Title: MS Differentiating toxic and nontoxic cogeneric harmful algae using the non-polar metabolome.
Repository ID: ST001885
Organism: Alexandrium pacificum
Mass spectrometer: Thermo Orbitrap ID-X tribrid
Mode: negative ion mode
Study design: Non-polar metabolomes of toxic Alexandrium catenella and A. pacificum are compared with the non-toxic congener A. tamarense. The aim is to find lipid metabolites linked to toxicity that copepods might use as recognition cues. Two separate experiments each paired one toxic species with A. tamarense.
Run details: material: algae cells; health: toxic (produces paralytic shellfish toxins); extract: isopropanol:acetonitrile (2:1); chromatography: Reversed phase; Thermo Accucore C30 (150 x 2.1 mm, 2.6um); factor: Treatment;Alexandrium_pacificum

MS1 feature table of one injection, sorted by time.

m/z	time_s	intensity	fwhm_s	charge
731.522	268	2.8e5	5	1
689.547	268	2.7e5	5	1
754.493	268	2.0e5	4	-
815.506	268	1.7e5	4	-
1025.550	268	1.4e5	5	-
706.435	268	1.2e5	4	-
755.531	268	1.2e5	7	-
1293.071	268	1.1e5	3	-
1337.026	268	4.8e5	4	1
841.519	268	4.1e5	4	1
688.425	268	3.1e5	3	-
837.529	268	2.8e5	3	1
630.487	268	2.2e5	3	-
170.833	268	1.7e5	2	-
1008.615	268	1.5e5	3	-
991.635	268	1.5e5	3	1
1007.612	268	1.4e5	8	-
676.515	268	1.3e5	6	-
1017.650	268	1.2e5	4	-
909.509	268	1.2e5	2	-
1371.028	268	1.1e5	3	-
864.548	268	1.1e5	3	-
565.011	268	1.0e5	9	-
485.274	269	3.4e5	2	-
1125.680	269	3.1e5	4	1
967.634	269	1.9e5	4	1
830.592	269	1.7e5	5	1
728.514	269	1.4e5	3	-
1201.744	269	1.3e5	3	1
882.512	269	1.2e5	3	-
1080.634	269	1.2e5	3	-
522.363	269	1.1e5	4	-
928.834	269	4.0e5	3	1
903.636	269	2.8e5	4	1
523.359	269	2.2e5	4	-
479.352	269	1.8e5	3	-
1103.729	269	1.6e5	3	-
779.535	269	1.4e5	4	-
705.544	269	1.3e5	4	-
226.995	269	1.3e5	5	-
828.636	269	1.2e5	4	-
437.258	269	1.1e5	2	-
744.519	269	1.1e5	4	-
549.359	269	1.1e5	4	-
529.427	270	6.0e5	4	1
505.351	270	5.3e5	3	1
691.563	270	4.1e5	4	1
649.614	270	3.4e5	6	1
892.541	270	2.3e5	4	1
531.351	270	2.2e5	3	-
440.253	270	1.7e5	3	-
719.558	270	1.7e5	4	-
664.515	270	1.7e5	4	1
504.355	270	1.6e5	3	-
769.547	270	1.6e5	7	-
576.476	270	1.4e5	3	-
737.498	270	1.4e5	7	-
509.459	270	1.4e5	13	-
1372.032	270	1.1e5	3	-
621.428	270	1.0e5	3	-
813.480	271	6.2e5	2	-
811.464	271	4.8e5	2	-
656.493	271	3.3e5	2	-
975.533	271	2.9e5	3	-
771.451	271	2.6e5	7	1
807.574	271	2.5e5	3	-
159.975	271	2.1e5	6	-
632.489	271	1.9e5	3	-
453.395	271	1.6e5	4	-
713.547	271	1.5e5	7	1
691.624	271	1.4e5	15	-
469.438	271	1.3e5	4	-
339.326	271	1.2e5	4	-
993.650	271	1.2e5	11	-
800.544	271	1.1e5	4	-
705.550	271	3.7e5	4	1
739.516	271	1.9e5	3	1
824.545	271	1.8e5	4	1
1254.968	271	1.6e5	4	1
735.651	271	1.4e5	7	-
721.573	271	1.3e5	3	-
725.557	271	1.3e5	4	-
761.594	271	1.3e5	7	-
711.393	271	1.3e5	3	-
523.474	271	1.3e5	6	-
521.138	271	1.2e5	7	-
405.071	271	1.2e5	11	-
479.091	271	1.1e5	10	-
940.613	272	3.2e5	6	1
745.574	272	2.3e5	4	1
1485.101	272	1.4e5	3	1
631.458	272	5.9e5	5	1
1269.950	272	5.1e5	4	1
293.176	272	5.0e5	14	1
739.563	272	2.7e5	4	1
717.579	272	2.6e5	4	1
1243.935	272	2.1e5	4	1
639.484	272	1.6e5	6	1
1071.821	272	1.2e5	2	-
684.488	272	1.2e5	7	-
709.505	272	1.0e5	5	-
1297.943	273	3.6e5	5	1
1385.071	273	2.8e5	4	1
674.468	273	2.6e5	4	-
841.656	273	2.1e5	6	1
815.514	273	1.9e5	6	-
481.463	273	1.7e5	9	-
439.416	273	1.2e5	4	-
1271.927	273	1.2e5	5	-
908.570	273	1.1e5	6	-
840.582	273	5.9e5	5	1
555.441	273	2.9e5	7	1
1099.273	273	2.7e5	4	1
762.566	273	1.4e5	4	-
1323.941	273	1.1e5	4	1
953.651	274	5.5e5	4	1
625.483	274	2.0e5	2	-
682.526	274	1.7e5	4	1
1022.550	274	1.6e5	7	1
495.479	274	1.4e5	5	-
788.545	274	4.4e5	5	1
584.489	274	1.0e5	4	-
566.478	275	2.7e5	5	1
1501.139	275	1.3e5	3	1
493.463	275	1.1e5	10	-
816.540	276	1.8e5	6	1
1502.087	276	1.2e5	4	1
818.556	276	1.0e5	5	-
576.499	276	2.5e5	4	1
683.489	276	2.0e5	4	-
909.517	276	1.9e5	4	1
537.018	276	1.1e5	18	-
887.520	277	3.7e5	4	1
690.493	277	3.5e5	4	1
612.476	277	2.4e5	5	1
774.574	277	4.6e5	4	1
736.483	277	3.0e5	4	1
1132.627	277	1.5e5	6	1
549.490	277	1.4e5	9	-
702.502	277	1.4e5	5	-
650.536	277	1.3e5	5	1
830.564	277	1.2e5	3	-
449.023	277	1.1e5	13	-
742.563	278	6.9e5	4	1
798.610	278	4.3e5	5	1
842.555	278	4.1e5	4	1
665.609	278	2.3e5	6	1
783.521	278	1.7e5	6	1
726.500	278	1.7e5	6	-
769.468	278	1.5e5	5	1
637.552	278	1.4e5	4	1
774.529	278	3.0e5	6	-
844.571	278	3.0e5	5	1
901.567	278	2.6e5	4	1
797.467	278	1.1e5	3	-
824.553	279	6.7e5	4	1
703.496	279	5.9e5	4	1
759.521	279	3.8e5	4	1
802.531	279	2.6e5	4	-
749.492	279	2.3e5	4	1
823.550	279	1.6e5	4	-
827.528	279	1.4e5	4	1
663.568	279	1.4e5	9	-
603.517	279	3.8e5	3	-
873.498	279	2.6e5	4	1
1135.350	279	1.8e5	5	1
567.510	279	1.3e5	5	-
734.519	280	3.0e5	4	1
702.508	281	5.3e5	6	1
780.509	281	4.9e5	4	1
656.502	281	1.8e5	4	-
1074.621	281	2.6e5	6	-
677.515	282	3.8e5	4	1
751.693	282	3.5e5	5	1
760.504	282	3.0e5	4	1
1311.081	282	2.1e5	4	1
843.672	282	1.8e5	10	-
673.520	282	1.7e5	4	-
689.584	282	1.6e5	5	1
1252.044	282	5.7e5	3	1
1214.025	282	2.6e5	4	1
1009.555	282	2.6e5	5	1
830.592	282	2.5e5	5	-
1337.097	282	2.0e5	3	1
566.478	282	2.0e5	4	-
743.532	282	1.7e5	5	1
784.496	282	1.6e5	4	1
703.527	282	1.4e5	4	-
1110.966	282	1.3e5	3	1
437.023	282	1.3e5	33	-
1243.019	282	1.0e5	3	-
674.517	283	5.7e5	4	1
497.433	283	1.8e5	4	1
507.443	283	1.4e5	5	-
1168.952	283	1.4e5	2	1
1142.609	283	1.3e5	4	-
1656.162	283	1.2e5	3	1
806.524	283	1.1e5	4	-
1039.566	283	6.8e5	6	1
1097.880	283	4.7e5	4	1
